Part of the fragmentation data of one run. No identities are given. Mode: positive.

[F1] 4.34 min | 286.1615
strong (>30%): 177.0650
medium (5-30%): 154.0841 160.9745 168.0747 198.1094 224.9625 226.9977
weak (<5%): 113.0697 168.9933 222.9654 242.1346

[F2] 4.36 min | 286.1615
strong (>30%): 242.0495 269.1453
medium (5-30%): 154.0356 186.1303 198.0084 200.1212 240.0989 268.1621
weak (<5%): 168.0611 227.1466

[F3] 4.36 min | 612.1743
strong (>30%): 355.0651 356.0657 357.0629
medium (5-30%): 149.0429 221.0814 223.0770 239.0928 281.0487 285.0054 286.0050 287.0018 299.0589 402.9752 417.0301

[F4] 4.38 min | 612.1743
strong (>30%): 355.0917 356.1303 357.0256
medium (5-30%): 280.9727 283.0554 371.1576 373.2343 527.0539 579.0880 580.1182 590.8871 594.1887 595.1682
weak (<5%): 552.0531

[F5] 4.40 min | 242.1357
strong (>30%): 154.0953 198.0962 224.1741 225.1448
medium (5-30%): 126.1033 181.0732 182.1678 200.2361 206.1842
weak (<5%): 135.1096 195.1812

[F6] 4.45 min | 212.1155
strong (>30%): 142.0829 194.1383
medium (5-30%): 122.0756 148.1347 153.1746 167.2042 176.1780 193.0998 195.1485
weak (<5%): 130.0158 147.0952 180.0558

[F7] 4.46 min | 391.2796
strong (>30%): 148.9721 279.1273
medium (5-30%): 71.1005 113.0590 166.9947 260.9828
weak (<5%): 373.1993

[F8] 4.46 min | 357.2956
strong (>30%): 115.0374 316.8536
medium (5-30%): 227.9223 267.9636 287.0041 326.8486
weak (<5%): 133.0024 263.0648

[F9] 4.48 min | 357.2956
strong (>30%): 115.0304 245.0935
medium (5-30%): 113.0608 132.9948 227.1473 339.1391 340.1215

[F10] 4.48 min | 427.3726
strong (>30%): 101.0585 111.0426 129.0529
medium (5-30%): 147.0630 269.2068

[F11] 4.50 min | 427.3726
strong (>30%): 269.1328
medium (5-30%): 128.9449 287.1445
weak (<5%): 410.2233

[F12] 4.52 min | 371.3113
strong (>30%): 101.0584 111.0425 129.0528
medium (5-30%): 128.9518 147.0629 184.8845 195.0330 268.2585 285.0062 329.0818 371.3140
weak (<5%): 133.0846 203.7810 355.0637

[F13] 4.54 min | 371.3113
strong (>30%): 241.2052 259.1458
medium (5-30%): 129.0656 147.0028 353.2635 355.1315

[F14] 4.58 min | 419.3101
strong (>30%): 127.1330 275.0913 293.1289
medium (5-30%): 71.0554 149.0787 167.0611 335.0406 355.9962 358.9728 384.0984 387.2820 401.0328 402.2310
weak (<5%): 332.9636

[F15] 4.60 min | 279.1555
strong (>30%): 204.9727 261.2278
medium (5-30%): 148.9701 166.9910 221.1420 233.1017 243.0563
weak (<5%): 166.0907 219.0094

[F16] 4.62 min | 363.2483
strong (>30%): 246.9981
medium (5-30%): 99.0720 148.9781 265.0937 303.0632 305.1194 345.0809

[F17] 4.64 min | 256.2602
strong (>30%): 159.1645 238.2325 239.0977
medium (5-30%): 83.0634 121.1612 131.1265 198.1688 212.2281 213.0238 215.9848 225.9908 228.1784
weak (<5%): 130.0960 224.0632

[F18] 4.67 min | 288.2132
strong (>30%): 229.1430 230.0671 271.1927
medium (5-30%): 85.0464 106.1467 107.0468 127.0834 128.0604 159.0567 227.1496 228.2206 243.1233 253.1791 272.2444

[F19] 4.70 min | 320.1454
strong (>30%): 124.0742 133.0632 179.0678 250.1516 292.1505
medium (5-30%): 105.0686 114.0900 127.0849 142.0844 152.1048 320.1451

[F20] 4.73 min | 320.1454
strong (>30%): 132.9332 178.9935 250.0812 292.1017
medium (5-30%): 114.0103
weak (<5%): 302.1868

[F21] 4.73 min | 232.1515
strong (>30%): 107.0690 170.1151 174.1250 214.1772
medium (5-30%): 96.0790 98.9750 109.0038 144.0623 146.0580 170.9951 173.0944 193.0173 200.1048 214.1167

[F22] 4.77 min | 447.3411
strong (>30%): 141.1234 289.1342 307.2839
medium (5-30%): 148.9532 313.1356 319.1563 375.2443 387.3436 389.1496 404.3956 429.1084 430.2840 431.1107 438.9986

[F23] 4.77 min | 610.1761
strong (>30%): 221.0809 285.0057 355.0650
medium (5-30%): 149.0425 239.0914 281.0472 299.0575 400.9786 415.0301 418.9895
weak (<5%): 344.9724

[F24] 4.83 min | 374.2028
strong (>30%): 304.0950 356.2036
medium (5-30%): 286.1478 357.1691

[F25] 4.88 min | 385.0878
strong (>30%): 255.1990 366.6812 367.3506
medium (5-30%): 129.1309 231.2220 241.0343 295.9872 321.9956 325.3034 327.1332 341.0413 343.1029 349.9360 368.2547

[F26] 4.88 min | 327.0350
strong (>30%): 327.0350
medium (5-30%): 98.9830
weak (<5%): 117.0084 133.0029 147.0191 164.9178 165.0288 174.9897 212.9677 230.9785 233.0330 297.0248

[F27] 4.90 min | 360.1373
strong (>30%): 136.0714 247.0542 290.1038 320.8502
medium (5-30%): 252.1304 269.9619 330.8467

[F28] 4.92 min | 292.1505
strong (>30%): 124.0741
medium (5-30%): 262.0699 292.1499
weak (<5%): 142.0842

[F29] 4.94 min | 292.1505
strong (>30%): 123.9808
medium (5-30%): 257.1993 260.0960 262.2707 274.2441 275.0854
weak (<5%): 164.0885 172.0654 254.3009

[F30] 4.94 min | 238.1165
strong (>30%): 156.1359 238.1167
medium (5-30%): 98.0951 180.0757 210.0515

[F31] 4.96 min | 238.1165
strong (>30%): 156.1026 220.1838
medium (5-30%): 124.0720 159.0974 160.1527 161.0497 164.0835 180.0883 192.1789 221.1703
weak (<5%): 196.9469

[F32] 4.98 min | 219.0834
strong (>30%): 145.0948 158.9903 163.1193 201.1365 202.0657
medium (5-30%): 99.1257 121.0917 146.1746 147.0672 149.1098 160.0732 191.0223

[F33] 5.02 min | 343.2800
strong (>30%): 119.0881 231.1014 240.2287 243.1233 282.2598 325.1978
medium (5-30%): 101.1162 230.1477 244.1625 259.0209 269.2253 283.2479 285.0115 326.2135

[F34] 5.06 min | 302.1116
strong (>30%): 241.1655 243.2858 284.1739 285.2335
medium (5-30%): 85.0888 179.0862 242.0497 244.2119 257.8853 258.9779 267.0460 270.1458 273.9697 275.0003

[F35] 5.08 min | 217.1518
strong (>30%): 155.0489 158.0411 173.1089 175.9268 199.0654
medium (5-30%): 85.0342 142.1434 147.0014 156.1580 157.0063 168.0401 175.1281 185.1241 200.1400

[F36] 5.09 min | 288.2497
strong (>30%): 106.0849 178.0682 227.1971
medium (5-30%): 177.0649 229.1399 270.1089 288.2499
weak (<5%): 270.2385

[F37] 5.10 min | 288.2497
strong (>30%): 106.1176 227.1615 229.2350 270.2680 271.1112
medium (5-30%): 88.1202 127.0436 177.0618 178.0590 228.1221 244.1097 252.0696 256.1486 260.1878

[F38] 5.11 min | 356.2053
strong (>30%): 250.1512 286.1275 356.2047
medium (5-30%): 267.9637 316.8537
weak (<5%): 274.1273 326.8489

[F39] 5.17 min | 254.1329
strong (>30%): 236.0877 237.0524
medium (5-30%): 81.0614 128.1002 128.8679 172.1143 194.0797 196.0942 200.2471 208.1367 210.0623 218.2279 222.2401 238.1824

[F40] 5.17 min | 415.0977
strong (>30%): 296.2179
medium (5-30%): 171.0984 302.1406 316.8528 344.9709 355.8540
weak (<5%): 119.0846 225.8339 285.2412

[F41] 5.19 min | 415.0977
strong (>30%): 296.2486 397.1490
medium (5-30%): 128.9385 267.2332 295.0154 330.0966 346.9438 355.0482 371.0157 379.0880 383.2155 396.4607 398.0619 406.8658

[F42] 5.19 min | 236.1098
strong (>30%): 171.8678 189.8782 212.8939
medium (5-30%): 159.0628 194.8836 199.8735 218.1491 222.8894 227.9220
weak (<5%): 194.0214

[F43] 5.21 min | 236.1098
strong (>30%): 158.9998
medium (5-30%): 218.1774 218.9762

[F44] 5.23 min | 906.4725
strong (>30%): 743.5380
medium (5-30%): 341.1309 355.0648 429.1962 551.2924 671.5131 689.2133 707.3680 725.4725 819.5568 858.0356 888.7279
weak (<5%): 862.5197 880.9922

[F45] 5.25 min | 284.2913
strong (>30%): 266.2721 267.1727
medium (5-30%): 178.1227 186.9358 195.1630 197.0531 203.1698 225.1746 238.0726 239.2396 243.0718 252.2777 275.1971
weak (<5%): 248.2594

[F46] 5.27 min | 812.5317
strong (>30%): 207.9947 605.6987 627.6852 725.6401
medium (5-30%): 365.3535 528.2825 645.6873 714.6848 750.0378 752.4573 767.7120 768.7100 794.5134 795.5651

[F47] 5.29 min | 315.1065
strong (>30%): 117.0684
medium (5-30%): 112.8538 121.0634 127.9941 170.0920 184.8864 187.1083 257.8831 269.1856 297.2146

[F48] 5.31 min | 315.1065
strong (>30%): 297.0888 298.0229
medium (5-30%): 117.0869 133.0199 187.1624 212.2341 241.1004 253.2096 254.9919 257.1662 269.1112 272.0854 279.2263 283.0251

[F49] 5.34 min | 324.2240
strong (>30%): 113.0696 142.0956 186.0848 210.1571 212.1729 254.1466
medium (5-30%): 99.0793 130.0958 193.1309 195.1464 256.1619 306.2499
weak (<5%): 168.0743

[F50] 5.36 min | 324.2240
strong (>30%): 212.1445 254.1113
medium (5-30%): 142.1220 210.1468 256.2104 306.2048 307.0670
weak (<5%): 186.1136 280.3053

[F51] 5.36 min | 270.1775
strong (>30%): 200.1000
medium (5-30%): 171.0740 229.9203 239.9156 270.1778

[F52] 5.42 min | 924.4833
strong (>30%): 584.3474 779.1559 830.8368 834.5516 837.4769 849.7838 860.9042 868.3239 888.8169 904.5945 906.5677 907.1959 912.6293 916.5687

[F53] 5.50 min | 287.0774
strong (>30%): 177.0611
medium (5-30%): 223.1158 241.1387 244.9103 255.0231 269.2304 269.9446
weak (<5%): 159.0116 171.1882 193.0277 243.0724

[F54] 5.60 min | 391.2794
strong (>30%): 148.9674 279.0857
medium (5-30%): 71.0880 113.1143 166.9923 261.1622
weak (<5%): 374.1824

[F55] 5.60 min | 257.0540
strong (>30%): 159.0783
medium (5-30%): 131.0476 131.0839 257.0538

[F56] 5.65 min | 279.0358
strong (>30%): 205.0223 261.1420
medium (5-30%): 149.1263 159.0892 203.2601 233.2453 243.2453 247.2317 251.2657 262.0573
weak (<5%): 193.1313 235.0040

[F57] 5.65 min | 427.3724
strong (>30%): 101.0583 111.0425 129.0528
medium (5-30%): 147.0624 276.9845
weak (<5%): 164.9178

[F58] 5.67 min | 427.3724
strong (>30%): 269.1458
medium (5-30%): 128.9681 287.2060
weak (<5%): 409.1451

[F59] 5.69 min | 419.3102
strong (>30%): 127.1005 275.1123 293.2028
medium (5-30%): 148.9874 359.1293 361.1923 391.0859 401.1271 402.2220
weak (<5%): 383.1728 387.2314

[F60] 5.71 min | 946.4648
strong (>30%): 721.3812
medium (5-30%): 287.1062 643.3347 703.3708 705.3873 723.3959 739.3909 765.3693 783.3819 866.4517 884.4629 928.4520 946.4638

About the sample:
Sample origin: Homo sapiens
MS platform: LTQ Orbitrap Velos
Preparation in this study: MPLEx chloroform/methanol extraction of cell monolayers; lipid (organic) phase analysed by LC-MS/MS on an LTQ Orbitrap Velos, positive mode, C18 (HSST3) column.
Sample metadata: method: lipidomics LC-MS/MS, positive mode, C18 column, LTQ Orbitrap Velos; material: cultured lung cells, lipid extract; strain: Calu-3; treatment: mock infection; time: 24 h; extract: MPLEx chloroform/methanol, organic phase (lipids)
Dataset: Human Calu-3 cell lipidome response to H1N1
